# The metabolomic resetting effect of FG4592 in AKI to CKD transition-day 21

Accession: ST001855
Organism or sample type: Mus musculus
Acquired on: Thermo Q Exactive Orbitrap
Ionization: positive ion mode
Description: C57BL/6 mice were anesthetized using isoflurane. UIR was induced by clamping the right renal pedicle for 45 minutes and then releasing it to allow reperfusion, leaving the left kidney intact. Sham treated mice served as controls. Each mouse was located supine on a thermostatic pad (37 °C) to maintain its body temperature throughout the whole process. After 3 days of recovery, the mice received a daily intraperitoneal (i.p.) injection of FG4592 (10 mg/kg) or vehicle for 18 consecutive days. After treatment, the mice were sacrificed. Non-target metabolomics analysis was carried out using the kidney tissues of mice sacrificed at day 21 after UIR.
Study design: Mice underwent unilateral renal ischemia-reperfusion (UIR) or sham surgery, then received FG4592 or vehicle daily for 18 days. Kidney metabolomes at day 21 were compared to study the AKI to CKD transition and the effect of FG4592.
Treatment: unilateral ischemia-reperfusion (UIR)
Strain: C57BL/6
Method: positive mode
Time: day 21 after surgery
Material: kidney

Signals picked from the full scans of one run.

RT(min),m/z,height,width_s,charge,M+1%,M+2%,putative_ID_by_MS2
12.51,697.3,1.2e7,6,1,39,11,
12.51,843.4,4.3e6,6,1,41,-,
12.53,288.3,3.4e8,8,1,29,2,
12.53,244.3,4.8e7,12,1,7,1,
12.53,83.1,1.5e7,12,-,-,-,
12.55,331.2,9.4e6,6,1,31,-,
12.55,353.2,7.6e6,6,1,20,3,
12.55,313.2,4.8e6,6,1,17,-,
12.55,112.0,4.7e6,15,-,-,-,
12.55,256.3,4.4e6,9,-,-,-,
12.55,340.2,4.4e6,14,-,-,-,
12.58,163.1,6.5e6,6,-,-,-,C11H15O+
12.58,304.3,4.4e6,8,-,-,-,
12.61,288.3,4.8e8,8,-,-,-,
12.61,228.2,2.5e7,6,1,11,1,
12.61,149.0,1.5e7,14,1,5,5,
12.61,130.1,9.0e6,9,1,6,-,
12.61,290.3,8.0e6,5,1,8,-,
12.63,288.3,2.8e8,5,-,-,-,
12.63,244.3,3.9e7,9,1,18,-,
12.63,384.3,1.0e7,6,1,26,-,C25H38NO2+
12.63,110.0,6.0e6,21,-,-,-,
12.63,112.0,5.0e6,20,-,-,-,
12.66,100.1,3.2e7,12,-,-,-,
12.66,279.2,1.8e7,12,-,-,-,
12.66,304.3,1.6e7,8,1,18,-,
12.66,332.3,1.6e7,5,1,21,2,
12.66,130.0,9.3e6,29,-,-,-,
12.68,316.3,4.8e6,12,1,22,28,
12.71,423.3,1.5e7,6,1,31,4,
12.71,681.3,1.2e7,6,1,41,9,
12.71,827.4,1.0e7,6,1,51,16,
12.71,451.3,8.3e6,6,1,37,-,C30H43O3+
12.71,747.4,6.5e6,6,1,50,14,
12.71,441.3,5.9e6,6,1,34,-,C29H45O3+
12.73,298.3,1.1e7,4,-,-,-,
12.73,496.3,9.0e6,4,-,-,-,
12.73,297.2,8.0e6,4,1,21,-,
12.73,280.3,5.1e6,4,-,-,-,
12.75,286.3,1.5e7,6,1,18,-,
12.81,293.2,5.0e6,5,-,-,-,
12.86,496.3,8.7e7,14,1,26,5,
12.86,83.1,1.5e7,19,-,-,-,
12.86,518.3,7.1e6,9,1,27,-,
12.88,496.3,8.6e7,4,-,-,-,
12.88,111.0,1.5e7,57,-,-,-,
12.88,158.2,1.1e7,4,1,14,3,C9H20NO+
12.91,303.3,3.9e7,4,1,9,-,
12.91,316.3,2.5e7,4,1,26,12,C19H42NO2+
12.91,279.2,1.7e7,15,-,-,-,
12.91,149.0,1.6e7,7,-,-,-,
12.91,368.3,6.4e6,4,1,21,-,
12.91,110.0,5.0e6,4,-,-,-,
12.93,302.3,6.3e7,4,-,-,-,
12.93,347.3,2.2e7,6,1,13,-,
12.93,111.0,1.2e7,6,1,2,14,
12.93,258.3,4.5e6,4,1,18,-,
12.93,225.2,4.4e6,9,1,13,-,
12.96,390.4,1.9e7,7,1,23,-,
12.98,316.3,7.4e7,8,1,9,2,C19H42NO2+
12.98,100.1,3.1e7,23,-,-,-,
12.98,110.0,5.5e6,10,1,11,4,
12.98,526.3,4.6e6,55,-,-,-,
13.01,316.3,8.3e7,8,-,-,-,
13.03,100.1,3.0e7,9,-,-,-,
13.03,341.3,2.5e7,8,1,22,-,
13.03,340.3,9.6e6,10,-,-,-,
13.06,316.3,1.6e8,6,1,20,-,
13.08,316.3,2.4e8,6,1,14,-,
13.08,130.0,8.5e6,7,-,-,-,
13.08,282.3,5.7e6,7,1,20,-,
13.10,272.3,2.3e7,6,-,-,-,
13.10,300.3,1.3e7,7,1,17,-,SPB 18:1;O2; C18H37NO2 [M+H]+
13.13,353.2,8.0e6,6,1,15,-,
13.13,331.2,8.0e6,6,1,18,-,
13.13,295.2,5.7e6,6,1,16,7,
13.13,313.2,4.1e6,6,1,13,-,
13.15,318.3,5.3e6,10,1,6,-,
13.18,100.1,3.0e7,6,1,5,-,
13.18,111.0,1.7e7,7,1,1,1,
13.18,360.3,7.3e6,5,1,20,4,
13.21,272.3,2.1e7,6,1,18,4,
13.21,279.2,1.4e7,18,-,-,-,
13.21,362.3,5.4e6,6,-,-,-,
13.26,415.2,4.2e6,6,-,-,-,
13.26,437.2,4.1e6,6,1,23,-,
13.28,314.3,4.4e6,6,1,7,-,C19H40NO2+
13.31,100.1,2.9e7,12,1,6,7,
13.31,111.0,1.7e7,8,-,-,-,
13.31,130.1,8.4e6,9,1,2,10,
13.33,112.0,6.9e6,27,1,15,-,
13.33,157.0,4.3e6,119,1,5,-,
13.36,111.0,1.8e7,25,1,1,6,
13.36,131.5,7.8e6,80,-,-,-,
13.36,140.0,5.8e6,51,1,5,-,
13.39,282.3,2.0e7,6,1,12,-,
13.39,374.4,1.9e7,9,-,-,-,
13.41,375.4,1.5e7,9,-,-,-,
13.41,279.2,1.5e7,16,-,-,-,
13.41,448.3,8.8e6,4,1,32,-,CAR 20:4; C27H45NO4 [M+H]+
13.44,522.4,1.9e7,12,1,30,-,
13.44,418.4,1.1e7,6,1,28,4,
13.44,396.3,5.3e6,6,1,26,-,
13.46,282.3,3.9e7,6,1,26,-,
13.46,376.3,2.3e7,6,-,-,-,
13.46,393.3,1.6e7,6,-,-,-,
13.46,398.2,1.6e7,7,1,22,3,
13.46,286.3,4.6e6,6,1,23,-,
13.48,83.1,1.6e7,30,1,7,-,
13.48,387.2,5.3e6,7,1,20,-,
13.51,282.3,8.6e7,4,1,12,-,
13.51,324.3,6.8e6,4,-,-,-,
13.53,356.4,2.6e7,7,1,22,4,
13.53,313.3,1.5e7,7,1,24,2,
13.53,437.2,1.4e7,6,-,-,-,
13.53,400.4,1.1e7,4,1,26,10,
13.53,422.4,9.1e6,4,1,24,-,
13.56,282.3,1.8e8,6,1,20,1,
13.56,356.4,2.0e7,7,1,28,5,
13.58,438.2,5.5e7,6,1,16,-,
13.58,432.2,5.0e7,9,1,24,-,
13.58,416.2,3.8e7,6,1,16,-,
13.58,453.2,2.6e7,4,1,28,-,
13.58,331.3,2.4e7,9,1,18,2,
13.58,524.4,2.1e7,10,1,31,21,
13.58,130.1,8.7e6,12,-,-,-,
13.58,119.1,8.5e6,9,1,13,-,
13.58,852.4,6.5e6,6,-,-,-,
13.58,281.1,5.6e6,6,1,23,-,
13.58,135.1,5.1e6,6,-,-,-,C9H11O+
13.58,140.0,4.6e6,7,-,-,-,
13.61,255.6,9.6e6,15,-,-,-,
13.61,239.2,5.0e6,15,1,14,-,
13.61,112.0,4.2e6,7,-,-,-,
13.63,282.3,1.9e8,6,1,19,2,
13.65,502.3,5.0e6,7,1,28,-,
13.68,140.0,5.7e6,26,1,10,-,
13.70,426.4,5.1e6,6,1,30,-,C25H48NO4+
13.73,100.1,2.8e7,12,-,-,-,
13.73,111.0,1.5e7,6,-,-,-,
13.83,83.1,1.6e7,12,-,-,-,
13.83,403.4,6.9e6,6,1,15,-,
13.85,415.2,1.3e7,8,1,25,-,
13.85,359.4,1.0e7,6,1,12,-,
13.85,441.4,6.7e6,6,-,-,-,
13.85,129.1,5.1e6,6,1,8,-,
13.88,437.2,5.3e6,8,1,26,-,
13.91,100.1,2.6e7,8,1,6,-,
13.93,526.3,1.5e7,5,1,29,5,C27H45NO7P+
13.96,282.3,1.9e7,6,-,-,-,
13.96,195.1,7.9e6,4,-,-,-,
13.98,503.3,9.0e6,5,-,-,-,
